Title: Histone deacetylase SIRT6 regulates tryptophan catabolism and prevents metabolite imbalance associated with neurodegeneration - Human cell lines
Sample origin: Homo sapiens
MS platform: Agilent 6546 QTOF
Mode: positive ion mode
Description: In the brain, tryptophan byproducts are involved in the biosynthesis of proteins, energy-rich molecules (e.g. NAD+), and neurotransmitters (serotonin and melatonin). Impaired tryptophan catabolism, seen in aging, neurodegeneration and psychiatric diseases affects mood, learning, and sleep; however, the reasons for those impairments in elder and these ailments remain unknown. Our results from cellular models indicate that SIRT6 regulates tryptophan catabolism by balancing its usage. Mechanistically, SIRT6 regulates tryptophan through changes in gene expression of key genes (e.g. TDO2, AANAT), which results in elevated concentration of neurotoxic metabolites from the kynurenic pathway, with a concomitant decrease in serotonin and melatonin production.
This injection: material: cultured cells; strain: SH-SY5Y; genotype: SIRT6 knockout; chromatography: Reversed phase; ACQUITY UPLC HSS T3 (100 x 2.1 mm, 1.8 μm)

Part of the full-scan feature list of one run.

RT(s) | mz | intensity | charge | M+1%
215 | 796.137 | 2.1e4 | - | -
216 | 275.043 | 5.4e4 | - | -
216 | 485.169 | 2.2e4 | - | -
218 | 392.181 | 1.5e5 | 1 | 27
218 | 280.129 | 7.2e4 | 1 | 16
218 | 281.051 | 5.8e4 | 1 | 19
218 | 416.156 | 4.7e4 | - | -
218 | 134.096 | 4.0e4 | - | -
218 | 428.148 | 3.9e4 | - | -
218 | 251.077 | 3.8e4 | - | -
218 | 220.060 | 2.4e4 | - | -
218 | 273.059 | 2.3e4 | - | -
219 | 174.112 | 1.4e5 | - | -
219 | 416.112 | 1.3e5 | 1 | 22
219 | 476.228 | 6.4e4 | 1 | 26
219 | 249.084 | 4.5e4 | - | -
219 | 227.102 | 3.7e4 | - | -
219 | 285.051 | 2.8e4 | - | -
219 | 438.093 | 2.6e4 | - | -
219 | 178.086 | 2.1e4 | - | -
220 | 161.018 | 6.6e4 | - | -
220 | 231.074 | 6.1e4 | - | -
220 | 185.077 | 5.1e4 | - | -
220 | 192.065 | 4.6e4 | - | -
220 | 268.009 | 3.9e4 | - | -
220 | 308.122 | 3.9e4 | 1 | 20
220 | 286.139 | 2.7e4 | - | -
220 | 243.170 | 2.4e4 | - | -
221 | 160.097 | 1.4e5 | - | -
221 | 325.175 | 9.0e4 | 1 | 19
221 | 82.945 | 4.2e4 | - | -
221 | 578.923 | 3.3e4 | 1 | 20
221 | 206.138 | 3.1e4 | - | -
221 | 449.223 | 2.6e4 | 1 | 23
221 | 628.901 | 2.4e4 | - | -
221 | 228.121 | 2.1e4 | - | -
221 | 243.074 | 2.1e4 | - | -
221 | 255.131 | 1.9e4 | - | -
221 | 348.170 | 1.9e4 | - | -
223 | 80.948 | 1.3e5 | - | -
223 | 90.977 | 9.1e4 | - | -
223 | 231.083 | 7.6e4 | - | -
223 | 260.160 | 6.5e4 | - | -
223 | 307.260 | 4.1e4 | - | -
223 | 421.174 | 3.2e4 | 1 | 23
223 | 172.956 | 2.9e4 | - | -
223 | 607.922 | 2.6e4 | 1 | 32
223 | 138.906 | 2.5e4 | - | -
223 | 96.922 | 2.5e4 | - | -
223 | 307.083 | 2.4e4 | 2 | 27
223 | 549.971 | 2.0e4 | - | -
224 | 401.189 | 1.2e5 | - | -
224 | 234.079 | 5.2e4 | - | -
224 | 333.105 | 4.9e4 | - | -
224 | 72.081 | 4.1e4 | - | -
224 | 194.048 | 2.8e4 | - | -
224 | 310.175 | 2.3e4 | - | -
225 | 187.094 | 6.9e4 | - | -
225 | 429.160 | 3.3e4 | - | -
225 | 399.173 | 3.2e4 | - | -
225 | 428.202 | 2.2e4 | - | -
225 | 376.171 | 2.1e4 | - | -
226 | 552.215 | 2.6e4 | - | -
226 | 283.113 | 1.9e4 | - | -
228 | 376.194 | 1.4e5 | 1 | 20
228 | 780.024 | 1.2e5 | 1 | 33
228 | 746.266 | 1.2e5 | 1 | 33
228 | 493.147 | 1.1e5 | 1 | 25
228 | 771.076 | 8.2e4 | 1 | 27
228 | 696.285 | 7.9e4 | 1 | 36
228 | 202.107 | 7.7e4 | - | -
228 | 990.186 | 7.3e4 | 1 | 32
228 | 239.091 | 6.9e4 | 2 | 23
228 | 146.165 | 6.8e4 | - | -
228 | 463.187 | 6.3e4 | 1 | 21
228 | 999.134 | 6.3e4 | - | -
228 | 727.113 | 6.3e4 | 1 | 22
228 | 425.165 | 5.9e4 | 1 | 17
228 | 220.326 | 5.5e4 | - | -
228 | 521.147 | 5.4e4 | 1 | 25
228 | 231.102 | 5.0e4 | 2 | 34
228 | 680.308 | 5.0e4 | 1 | 45
228 | 987.358 | 3.9e4 | 1 | 41
228 | 247.077 | 3.8e4 | 1 | 25
228 | 90.055 | 3.7e4 | - | -
228 | 461.510 | 3.6e4 | - | -
228 | 242.318 | 3.5e4 | - | -
228 | 740.256 | 3.2e4 | - | -
228 | 712.258 | 3.0e4 | - | -
228 | 453.135 | 2.9e4 | - | -
228 | 220.341 | 2.8e4 | - | -
228 | 366.186 | 2.8e4 | - | -
228 | 220.361 | 2.6e4 | - | -
228 | 367.171 | 2.6e4 | - | -
228 | 965.375 | 2.5e4 | - | -
228 | 135.101 | 2.4e4 | - | -
228 | 762.239 | 2.4e4 | - | -
228 | 147.113 | 2.3e4 | - | -
228 | 156.042 | 2.3e4 | - | -
228 | 184.096 | 2.2e4 | - | -
228 | 142.562 | 2.2e4 | - | -
228 | 461.532 | 2.1e4 | - | -
228 | 461.561 | 1.9e4 | - | -
228 | 718.267 | 1.9e4 | - | -
229 | 150.049 | 8.2e4 | 2 | 15
229 | 142.061 | 7.8e4 | - | -
229 | 158.036 | 7.0e4 | 2 | 18
229 | 59.049 | 5.7e4 | - | -
229 | 390.516 | 4.0e4 | 2 | 33
229 | 408.234 | 3.2e4 | - | -
229 | 264.053 | 3.2e4 | - | -
229 | 315.063 | 2.8e4 | - | -
229 | 117.091 | 2.8e4 | - | -
229 | 283.074 | 2.4e4 | - | -
229 | 804.224 | 2.4e4 | 1 | 32
229 | 515.130 | 2.1e4 | - | -
230 | 802.006 | 5.1e4 | 1 | 39
230 | 238.107 | 2.8e4 | - | -
230 | 388.168 | 2.7e4 | - | -
230 | 290.081 | 2.3e4 | - | -
231 | 189.123 | 1.3e5 | 1 | 11
231 | 300.058 | 1.1e5 | 1 | 13
231 | 280.055 | 5.1e4 | - | -
231 | 563.132 | 2.8e4 | - | -
233 | 322.040 | 5.8e4 | - | -
233 | 384.115 | 4.3e4 | 1 | 16
233 | 793.058 | 3.0e4 | 1 | 31
233 | 335.181 | 2.7e4 | - | -
233 | 324.037 | 1.9e4 | - | -
234 | 219.134 | 1.2e5 | - | -
234 | 209.128 | 4.3e4 | 1 | 20
235 | 267.268 | 4.7e4 | 1 | 24
235 | 89.107 | 1.9e4 | - | -
236 | 197.128 | 2.7e4 | - | -
238 | 96.922 | 3.1e4 | - | -
238 | 439.218 | 2.6e4 | 1 | 31
238 | 210.050 | 2.1e4 | - | -
238 | 243.650 | 2.0e4 | 2 | 34
238 | 552.969 | 1.9e4 | 1 | 37
239 | 483.121 | 9.1e4 | 1 | 20
239 | 279.229 | 6.9e4 | - | -
239 | 210.196 | 6.8e4 | 1 | 14
239 | 285.278 | 6.3e4 | - | -
239 | 184.170 | 6.2e4 | 1 | 11
239 | 169.058 | 5.0e4 | - | -
239 | 101.060 | 2.4e4 | - | -
240 | 132.077 | 1.2e5 | - | -
240 | 218.139 | 1.1e5 | - | -
240 | 174.149 | 9.6e4 | 1 | 13
240 | 220.107 | 3.9e4 | - | -
240 | 595.930 | 2.7e4 | - | -
240 | 128.143 | 2.0e4 | - | -
241 | 146.117 | 8.8e4 | - | -
241 | 243.134 | 8.4e4 | 1 | 11
241 | 283.126 | 5.5e4 | 1 | 13
243 | 173.078 | 6.2e4 | 1 | 9
243 | 220.129 | 4.9e4 | - | -
244 | 80.948 | 1.4e5 | - | -
244 | 551.966 | 1.3e5 | - | -
244 | 246.145 | 6.5e4 | - | -
244 | 134.045 | 5.4e4 | - | -
244 | 269.110 | 4.2e4 | - | -
245 | 449.223 | 1.3e5 | 1 | 20
245 | 573.948 | 5.6e4 | 1 | 16
245 | 291.069 | 5.3e4 | - | -
245 | 171.063 | 4.4e4 | - | -
245 | 628.901 | 3.3e4 | 1 | 24
245 | 269.087 | 3.0e4 | - | -
245 | 471.205 | 2.3e4 | - | -
245 | 140.903 | 2.1e4 | - | -
246 | 90.977 | 9.4e4 | - | -
246 | 549.971 | 2.9e4 | - | -
246 | 436.138 | 2.1e4 | 1 | 29
246 | 243.074 | 2.0e4 | - | -
248 | 132.110 | 3.8e4 | - | -
248 | 151.035 | 3.4e4 | - | -
248 | 282.142 | 3.2e4 | - | -
249 | 82.945 | 5.0e4 | - | -
249 | 407.159 | 4.8e4 | 1 | 21
249 | 138.906 | 3.4e4 | - | -
249 | 440.166 | 3.2e4 | 1 | 23
249 | 247.114 | 2.8e4 | - | -
249 | 567.935 | 1.9e4 | - | -
250 | 296.135 | 2.2e4 | - | -
251 | 237.123 | 5.5e4 | 1 | 16
253 | 117.091 | 5.7e4 | - | -
253 | 488.685 | 5.6e4 | 2 | 49
253 | 170.081 | 5.4e4 | - | -
253 | 173.057 | 4.2e4 | - | -
253 | 281.150 | 3.9e4 | 1 | 20
253 | 115.039 | 2.4e4 | - | -
253 | 499.676 | 2.2e4 | 2 | 56
254 | 157.092 | 3.3e4 | - | -
255 | 549.201 | 3.9e4 | 2 | 47
256 | 292.102 | 1.5e5 | 1 | 14
256 | 578.302 | 1.0e5 | 1 | 32
256 | 538.210 | 9.2e4 | 2 | 52
256 | 740.355 | 8.6e4 | 1 | 33
256 | 454.155 | 8.0e4 | 1 | 21
256 | 274.092 | 2.7e4 | - | -
256 | 535.205 | 2.5e4 | 2 | 57
256 | 560.192 | 2.0e4 | 2 | 51
258 | 279.134 | 6.8e4 | 1 | 17
260 | 246.127 | 1.4e5 | - | -
260 | 183.610 | 2.9e4 | - | -
260 | 345.674 | 2.2e4 | 2 | 30
260 | 199.057 | 2.0e4 | - | -
260 | 354.077 | 2.0e4 | - | -
261 | 233.149 | 1.6e5 | 1 | 13
261 | 59.049 | 1.4e5 | - | -
261 | 135.102 | 1.0e5 | 1 | 9
261 | 152.128 | 7.4e4 | - | -
261 | 173.057 | 6.8e4 | - | -
263 | 564.197 | 8.4e4 | 2 | 63
263 | 117.091 | 7.8e4 | - | -
263 | 201.073 | 4.5e4 | - | -
263 | 301.125 | 3.7e4 | - | -
264 | 223.107 | 1.3e5 | 1 | 15
264 | 194.117 | 3.8e4 | - | -
264 | 332.093 | 3.5e4 | 1 | 18
264 | 268.153 | 3.3e4 | 2 | 25
264 | 285.051 | 2.8e4 | - | -
264 | 291.069 | 2.6e4 | - | -
265 | 417.245 | 1.1e5 | 1 | 22
265 | 196.097 | 7.9e4 | 1 | 14
266 | 101.060 | 3.0e4 | - | -
268 | 100.112 | 8.4e4 | - | -
268 | 344.181 | 2.1e4 | 1 | 29
269 | 211.105 | 6.2e4 | 1 | 11
269 | 166.159 | 3.7e4 | - | -
269 | 299.100 | 3.6e4 | - | -
269 | 618.872 | 2.0e4 | - | -
271 | 509.005 | 5.5e4 | - | -
273 | 206.102 | 1.5e5 | 1 | 10
273 | 322.137 | 5.1e4 | 1 | 17
273 | 244.058 | 2.0e4 | - | -
273 | 561.921 | 1.9e4 | - | -
273 | 250.066 | 1.9e4 | - | -
274 | 187.094 | 7.8e4 | - | -
274 | 259.632 | 4.2e4 | 2 | 26
274 | 300.155 | 2.9e4 | 1 | 18
276 | 617.727 | 6.9e4 | 2 | 64
276 | 628.718 | 3.3e4 | 2 | 64
278 | 260.056 | 6.7e4 | - | -
278 | 238.074 | 6.1e4 | - | -
278 | 208.133 | 5.2e4 | 1 | 17
278 | 254.136 | 2.8e4 | - | -
278 | 227.066 | 1.9e4 | - | -
280 | 193.131 | 5.2e4 | 2 | 28
280 | 295.128 | 3.2e4 | - | -
281 | 304.150 | 2.6e4 | - | -
281 | 291.092 | 1.9e4 | - | -
283 | 269.111 | 8.5e4 | 1 | 12
283 | 172.956 | 3.7e4 | - | -
283 | 302.171 | 3.0e4 | 2 | 34
285 | 187.058 | 2.5e4 | - | -
285 | 225.048 | 2.4e4 | - | -
286 | 243.134 | 1.3e5 | 1 | 13
286 | 318.166 | 1.0e5 | 1 | 18
286 | 283.126 | 7.3e4 | 1 | 14
286 | 446.260 | 2.0e4 | - | -
288 | 578.923 | 4.3e4 | 1 | 20
288 | 203.139 | 2.8e4 | - | -
288 | 238.107 | 2.3e4 | - | -
289 | 257.247 | 1.0e5 | - | -
290 | 436.228 | 6.7e4 | 1 | 22
290 | 65.013 | 2.6e4 | - | -
290 | 74.032 | 1.9e4 | - | -
292 | 333.155 | 5.3e4 | - | -
292 | 222.112 | 2.4e4 | - | -
293 | 218.138 | 7.1e4 | 1 | 13
293 | 258.251 | 2.3e4 | - | -
294 | 146.027 | 3.7e4 | - | -
294 | 453.110 | 1.9e4 | - | -
295 | 115.039 | 3.2e4 | - | -
295 | 155.031 | 1.9e4 | - | -
297 | 138.091 | 1.1e5 | - | -
298 | 425.164 | 3.6e4 | 1 | 23
298 | 302.196 | 3.1e4 | - | -
299 | 403.182 | 4.7e4 | 1 | 21
299 | 334.160 | 2.1e4 | - | -
300 | 199.094 | 6.3e4 | - | -
302 | 364.117 | 1.0e5 | 1 | 20
302 | 312.094 | 2.2e4 | - | -
303 | 233.193 | 1.5e5 | - | -
303 | 463.301 | 6.4e4 | 1 | 26
303 | 232.368 | 3.9e4 | - | -
303 | 246.145 | 3.5e4 | - | -
303 | 349.233 | 2.7e4 | 1 | 24
303 | 343.197 | 2.2e4 | - | -
303 | 232.383 | 2.2e4 | - | -
303 | 332.181 | 2.0e4 | 1 | 19
305 | 417.245 | 2.0e4 | - | -
309 | 373.244 | 1.9e4 | 1 | 26
309 | 375.187 | 1.9e4 | - | -
310 | 186.058 | 6.1e4 | 1 | 12
310 | 480.710 | 1.9e4 | 2 | 45
313 | 140.143 | 5.7e4 | 1 | 9
313 | 283.263 | 2.1e4 | - | -
313 | 239.100 | 1.9e4 | - | -
314 | 102.091 | 3.6e4 | - | -
314 | 124.073 | 2.9e4 | - | -
314 | 139.123 | 2.2e4 | - | -
318 | 256.175 | 9.9e4 | 1 | 12
318 | 277.104 | 7.4e4 | 1 | 13
319 | 445.229 | 3.8e4 | 1 | 28
319 | 362.155 | 2.7e4 | - | -
319 | 432.208 | 2.2e4 | 1 | 25
319 | 201.110 | 2.1e4 | - | -
319 | 122.096 | 2.1e4 | - | -
320 | 453.343 | 1.4e5 | 1 | 26
320 | 163.013 | 7.7e4 | - | -
320 | 328.138 | 4.3e4 | 1 | 28
320 | 491.299 | 3.7e4 | - | -
320 | 141.031 | 3.5e4 | - | -
320 | 607.921 | 3.4e4 | - | -
320 | 348.249 | 3.0e4 | 1 | 25
320 | 344.254 | 2.1e4 | - | -
323 | 135.102 | 7.4e4 | - | -
323 | 115.075 | 2.2e4 | - | -
324 | 146.027 | 3.2e4 | - | -
325 | 239.237 | 9.4e4 | - | -
325 | 57.070 | 3.9e4 | - | -
325 | 401.202 | 2.3e4 | 1 | 22
327 | 243.113 | 3.5e4 | 1 | 22
328 | 441.234 | 2.2e4 | 1 | 31
330 | 301.474 | 1.4e5 | - | -
330 | 204.123 | 3.3e4 | - | -
332 | 343.197 | 4.2e4 | 1 | 19
332 | 82.026 | 2.4e4 | - | -
332 | 247.129 | 1.8e4 | - | -
333 | 260.642 | 5.0e4 | 2 | 49
333 | 320.124 | 3.1e4 | 1 | 20
334 | 231.170 | 1.5e5 | - | -
334 | 294.108 | 2.0e4 | - | -
335 | 132.077 | 7.0e4 | - | -
335 | 312.132 | 3.0e4 | 3 | 53
337 | 141.958 | 4.1e4 | - | -
337 | 324.153 | 3.2e4 | 1 | 21
337 | 375.187 | 2.3e4 | - | -
339 | 232.173 | 1.9e4 | - | -
340 | 182.985 | 6.0e4 | - | -
340 | 169.047 | 4.1e4 | - | -
340 | 129.053 | 3.5e4 | 1 | 15
342 | 297.084 | 2.8e4 | - | -
342 | 365.586 | 2.2e4 | 2 | 36
343 | 318.165 | 5.1e4 | 1 | 18
343 | 127.039 | 3.2e4 | - | -
344 | 102.091 | 1.9e4 | - | -
345 | 379.669 | 2.3e4 | 2 | 33
345 | 758.330 | 1.9e4 | 1 | 35
348 | 146.117 | 1.1e5 | - | -
348 | 275.110 | 7.3e4 | 1 | 13
348 | 139.123 | 3.7e4 | - | -
349 | 348.176 | 3.2e4 | - | -
349 | 281.155 | 2.4e4 | 2 | 34
350 | 304.150 | 6.9e4 | - | -
350 | 183.099 | 5.7e4 | 1 | 12
350 | 221.642 | 3.1e4 | 2 | 29
350 | 213.073 | 2.2e4 | - | -
350 | 561.303 | 2.1e4 | 1 | 42
350 | 143.107 | 1.9e4 | - | -
352 | 61.039 | 8.3e4 | - | -
352 | 301.976 | 4.0e4 | - | -
353 | 270.168 | 1.2e5 | 2 | 32
353 | 264.094 | 3.8e4 | 2 | 26
354 | 280.961 | 5.1e4 | - | -
354 | 202.086 | 3.8e4 | - | -
354 | 270.097 | 3.4e4 | - | -
354 | 292.079 | 2.8e4 | - | -
355 | 229.118 | 1.4e5 | 1 | 12
355 | 251.100 | 8.7e4 | 1 | 12
357 | 309.663 | 1.1e5 | 2 | 31
358 | 130.159 | 1.5e5 | 1 | 10
358 | 415.175 | 9.8e4 | 1 | 24
358 | 321.987 | 6.8e4 | - | -
358 | 136.062 | 6.2e4 | - | -
358 | 320.078 | 5.5e4 | 1 | 17
358 | 285.105 | 4.7e4 | 1 | 13
359 | 253.118 | 6.9e4 | 1 | 16
359 | 243.170 | 2.6e4 | - | -
359 | 222.017 | 2.0e4 | - | -
360 | 178.053 | 1.3e5 | 1 | 9
360 | 200.035 | 1.1e5 | 1 | 9
360 | 150.058 | 7.6e4 | 1 | 8
360 | 160.043 | 2.8e4 | - | -
360 | 417.197 | 1.9e4 | - | -
362 | 439.131 | 5.3e4 | 1 | 20
363 | 283.126 | 1.2e5 | 1 | 16
363 | 376.171 | 4.6e4 | 1 | 18
363 | 502.298 | 3.3e4 | 1 | 37
363 | 146.165 | 3.2e4 | - | -
363 | 305.108 | 2.2e4 | 1 | 22
364 | 332.181 | 3.5e4 | - | -
364 | 494.667 | 2.2e4 | 2 | 44
364 | 130.008 | 2.2e4 | - | -
365 | 402.708 | 7.1e4 | 2 | 33
365 | 226.053 | 5.1e4 | - | -
365 | 318.166 | 2.5e4 | - | -
367 | 483.208 | 9.5e4 | 1 | 27
